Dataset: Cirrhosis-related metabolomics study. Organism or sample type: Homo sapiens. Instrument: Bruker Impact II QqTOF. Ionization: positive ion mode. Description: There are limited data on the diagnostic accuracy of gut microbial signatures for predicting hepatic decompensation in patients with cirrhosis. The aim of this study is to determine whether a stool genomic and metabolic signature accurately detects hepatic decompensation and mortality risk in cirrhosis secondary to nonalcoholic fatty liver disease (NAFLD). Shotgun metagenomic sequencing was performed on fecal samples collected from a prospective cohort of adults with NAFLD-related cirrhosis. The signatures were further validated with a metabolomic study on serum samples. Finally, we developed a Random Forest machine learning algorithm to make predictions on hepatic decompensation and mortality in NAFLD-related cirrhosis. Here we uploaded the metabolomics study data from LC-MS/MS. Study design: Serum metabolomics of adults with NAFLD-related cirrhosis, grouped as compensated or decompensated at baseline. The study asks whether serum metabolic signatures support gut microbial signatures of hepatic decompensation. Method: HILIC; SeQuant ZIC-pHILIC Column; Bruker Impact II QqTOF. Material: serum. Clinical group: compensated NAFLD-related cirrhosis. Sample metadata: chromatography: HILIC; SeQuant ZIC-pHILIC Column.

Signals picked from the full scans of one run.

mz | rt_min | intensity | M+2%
440.281 | 6.33 | 4.4e2 | -
151.060 | 6.36 | 1.6e3 | -
175.096 | 6.36 | 1.6e3 | -
798.563 | 6.36 | 6.2e2 | -
549.370 | 6.36 | 6.1e2 | -
155.009 | 6.36 | 5.8e2 | -
609.399 | 6.36 | 5.4e2 | -
155.973 | 6.36 | 5.1e2 | -
423.284 | 6.36 | 4.0e2 | -
157.085 | 6.41 | 1.2e3 | -
197.116 | 6.41 | 1.1e3 | -
787.604 | 6.41 | 8.4e2 | -
496.631 | 6.41 | 6.9e2 | -
144.981 | 6.41 | 6.8e2 | -
580.238 | 6.41 | 6.4e2 | -
983.628 | 6.41 | 5.6e2 | -
191.163 | 6.41 | 5.3e2 | -
975.667 | 6.41 | 5.0e2 | -
313.274 | 6.46 | 1.6e3 | -
517.330 | 6.46 | 8.7e2 | -
676.549 | 6.46 | 8.1e2 | -
845.495 | 6.46 | 6.8e2 | -
496.114 | 6.46 | 5.7e2 | -
869.493 | 6.46 | 4.8e2 | -
536.410 | 6.46 | 4.7e2 | -
928.563 | 6.46 | 4.4e2 | -
453.281 | 6.51 | 2.4e3 | -
421.271 | 6.51 | 1.3e3 | -
959.616 | 6.51 | 9.9e2 | -
783.573 | 6.51 | 8.6e2 | -
149.023 | 6.51 | 6.5e2 | -
125.070 | 6.51 | 6.2e2 | -
523.307 | 6.51 | 6.0e2 | -
692.412 | 6.51 | 5.4e2 | -
131.069 | 6.51 | 4.7e2 | -
122.096 | 6.51 | 4.7e2 | -
206.117 | 6.55 | 1.8e3 | -
559.294 | 6.55 | 1.2e3 | -
215.127 | 6.59 | 1.1e3 | -
194.117 | 6.59 | 1.0e3 | -
509.824 | 6.59 | 9.4e2 | -
978.679 | 6.59 | 6.6e2 | -
810.602 | 6.59 | 6.2e2 | -
530.827 | 6.59 | 5.4e2 | -
496.248 | 6.64 | 1.2e3 | -
257.113 | 6.64 | 1.2e3 | -
439.282 | 6.64 | 1.1e3 | -
144.064 | 6.64 | 9.5e2 | -
516.830 | 6.64 | 8.5e2 | -
457.235 | 6.64 | 6.0e2 | -
800.582 | 6.64 | 5.9e2 | -
149.079 | 6.64 | 5.3e2 | -
495.282 | 6.64 | 5.3e2 | -
743.435 | 6.64 | 5.2e2 | -
502.293 | 6.64 | 3.7e2 | -
643.381 | 6.68 | 1.9e3 | -
572.366 | 6.68 | 1.8e3 | -
511.396 | 6.68 | 1.4e3 | -
484.367 | 6.68 | 1.1e3 | -
506.362 | 6.68 | 1.0e3 | -
472.220 | 6.68 | 9.7e2 | -
571.357 | 6.68 | 8.9e2 | -
500.277 | 6.68 | 8.5e2 | -
113.060 | 6.68 | 5.9e2 | -
626.355 | 6.73 | 1.2e3 | -
627.901 | 6.73 | 8.2e2 | -
315.232 | 6.73 | 6.7e2 | -
660.395 | 6.77 | 1.8e3 | -
620.891 | 6.77 | 9.2e2 | -
627.386 | 6.77 | 7.5e2 | -
636.408 | 6.77 | 6.9e2 | -
186.111 | 6.82 | 1.7e3 | -
565.357 | 6.82 | 1.1e3 | -
680.481 | 6.82 | 7.0e2 | -
626.889 | 6.82 | 5.3e2 | -
628.402 | 6.87 | 6.9e2 | -
202.142 | 6.87 | 6.8e2 | -
585.351 | 6.87 | 5.9e2 | -
808.585 | 6.87 | 5.7e2 | -
690.938 | 6.87 | 5.2e2 | -
649.890 | 6.87 | 5.0e2 | -
116.070 | 6.87 | 4.7e2 | -
114.066 | 6.92 | 2.4e3 | -
163.042 | 6.92 | 8.2e2 | -
168.068 | 6.92 | 6.2e2 | -
650.408 | 6.92 | 5.9e2 | -
685.438 | 6.92 | 5.6e2 | -
483.288 | 6.92 | 5.4e2 | -
586.863 | 6.92 | 5.0e2 | -
131.118 | 6.92 | 4.6e2 | -
584.333 | 6.92 | 4.5e2 | -
394.200 | 6.97 | 1.3e3 | -
228.195 | 6.97 | 9.9e2 | -
180.101 | 6.97 | 9.3e2 | -
296.117 | 6.97 | 9.2e2 | -
132.102 | 6.97 | 6.0e2 | -
747.985 | 6.97 | 5.8e2 | -
683.434 | 6.97 | 5.1e2 | -
706.434 | 6.97 | 5.0e2 | -
245.077 | 7.01 | 2.2e3 | -
